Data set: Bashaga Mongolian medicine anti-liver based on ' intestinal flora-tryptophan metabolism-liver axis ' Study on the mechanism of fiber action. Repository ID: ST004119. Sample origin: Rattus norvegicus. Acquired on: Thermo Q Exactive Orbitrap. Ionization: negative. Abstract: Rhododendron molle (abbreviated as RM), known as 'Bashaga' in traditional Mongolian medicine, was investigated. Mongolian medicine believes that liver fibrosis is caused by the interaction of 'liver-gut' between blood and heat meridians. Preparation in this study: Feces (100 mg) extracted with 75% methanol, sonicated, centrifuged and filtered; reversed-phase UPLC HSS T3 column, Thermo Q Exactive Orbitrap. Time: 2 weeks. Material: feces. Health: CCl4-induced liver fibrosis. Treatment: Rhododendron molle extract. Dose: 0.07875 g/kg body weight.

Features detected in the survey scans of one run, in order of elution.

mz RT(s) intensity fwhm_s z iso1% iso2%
175.9678 469 3.2e4 39 - - -
178.9481 469 3.1e4 11 - - -
270.2075 471 4.6e5 11 - - -
499.2735 471 1.5e5 20 1 28 -
224.8264 471 1.2e5 65 - - -
336.8587 471 9.9e4 59 - - -
686.2604 471 9.7e4 9 - - -
298.2386 471 9.6e4 9 - - -
625.3077 471 7.7e4 9 - - -
144.9422 471 6.5e4 30 - - -
193.8148 471 5.6e4 57 - - -
568.1388 471 4.3e4 9 - - -
163.0027 471 3.2e4 37 - - -
226.8690 471 3.2e4 11 - - -
608.3179 473 5.5e5 9 1 28 -
530.3017 473 4.1e5 9 1 29 31
623.3243 473 3.2e5 11 1 27 -
469.2961 473 2.6e5 9 - - -
612.2604 473 2.6e5 9 1 37 -
257.8190 473 2.1e5 89 - - -
201.8014 473 1.4e5 63 - - -
315.2541 473 1.4e5 13 - - -
640.2556 473 1.4e5 9 - - -
365.2698 473 8.0e4 13 - - -
590.3460 473 7.1e4 9 - - -
676.3049 473 7.0e4 9 - - -
176.8360 473 5.9e4 18 - - -
495.2781 473 5.6e4 17 - - -
448.3511 473 4.3e4 9 - - -
159.8858 473 3.7e4 37 - - -
494.1062 473 3.4e4 28 - - -
392.1297 475 2.3e5 9 - - -
377.1943 475 2.3e5 7 - - -
394.1845 475 2.2e5 7 - - -
255.8220 475 2.1e5 87 - - -
409.1322 475 1.7e5 7 - - -
439.2850 475 9.1e4 13 - - -
247.8922 475 7.2e4 80 - - -
619.4208 475 5.3e4 20 - - -
537.3434 475 3.6e4 15 - - -
453.3011 477 2.9e5 13 1 29 -
207.9180 477 1.9e5 106 - - -
507.3325 477 1.8e5 17 1 27 -
503.3379 477 1.4e5 13 - - -
127.8690 477 1.1e5 61 - - -
257.2121 477 9.3e4 13 - - -
659.5100 477 7.3e4 11 - - -
240.9018 477 6.9e4 39 - - -
581.3315 477 5.2e4 20 - - -
259.9336 477 4.6e4 33 - - -
537.3780 477 4.2e4 30 - - -
112.9980 477 4.0e4 74 - - -
512.3233 480 2.1e5 15 - - -
222.8294 480 1.3e5 67 - - -
361.2596 480 9.1e4 17 - - -
161.8489 480 5.6e4 74 - - -
565.2832 480 4.6e4 9 - - -
178.8413 480 2.9e4 24 - - -
163.9126 480 2.9e4 20 - - -
517.3146 482 2.9e5 13 1 40 -
549.2524 482 1.9e5 9 - - -
125.8720 482 1.6e5 91 - - -
221.8420 482 1.3e5 61 - - -
567.3499 482 1.3e5 9 - - -
534.3054 482 1.1e5 9 1 52 -
420.0928 482 9.1e4 13 - - -
163.8459 482 6.8e4 54 - - -
465.3217 482 6.3e4 11 - - -
422.0896 482 5.2e4 11 - - -
339.2539 482 4.4e4 9 - - -
303.2001 482 4.1e4 20 - - -
441.2674 484 1.4e5 11 1 35 -
421.2959 484 7.0e4 24 - - -
593.3149 484 5.1e4 9 - - -
458.1832 484 3.5e4 13 - - -
229.8739 484 3.4e4 33 - - -
542.3694 484 3.2e4 13 - - -
132.8667 486 5.4e5 15 - - -
433.3323 486 4.0e5 11 1 32 -
501.3221 486 3.7e5 9 1 37 -
616.1579 486 3.0e5 6 - - -
618.1540 486 2.7e5 6 - - -
576.3331 486 2.2e5 9 - - -
469.3321 486 2.1e5 9 - - -
219.8449 486 2.0e5 63 - - -
601.2472 486 1.7e5 9 - - -
343.2489 486 1.7e5 13 - - -
215.8679 486 1.3e5 48 - - -
591.2917 486 1.3e5 6 - - -
585.2741 486 1.3e5 6 - - -
546.2818 486 1.3e5 9 - - -
321.2105 486 1.1e5 96 - - -
540.3535 486 1.0e5 20 1 37 -
578.2184 486 9.9e4 9 - - -
540.2975 486 9.6e4 17 - - -
555.2415 486 8.8e4 9 - - -
216.0126 486 8.5e4 98 - - -
624.3509 486 7.7e4 13 - - -
441.1929 486 7.0e4 22 - - -
683.3849 486 7.0e4 17 - - -
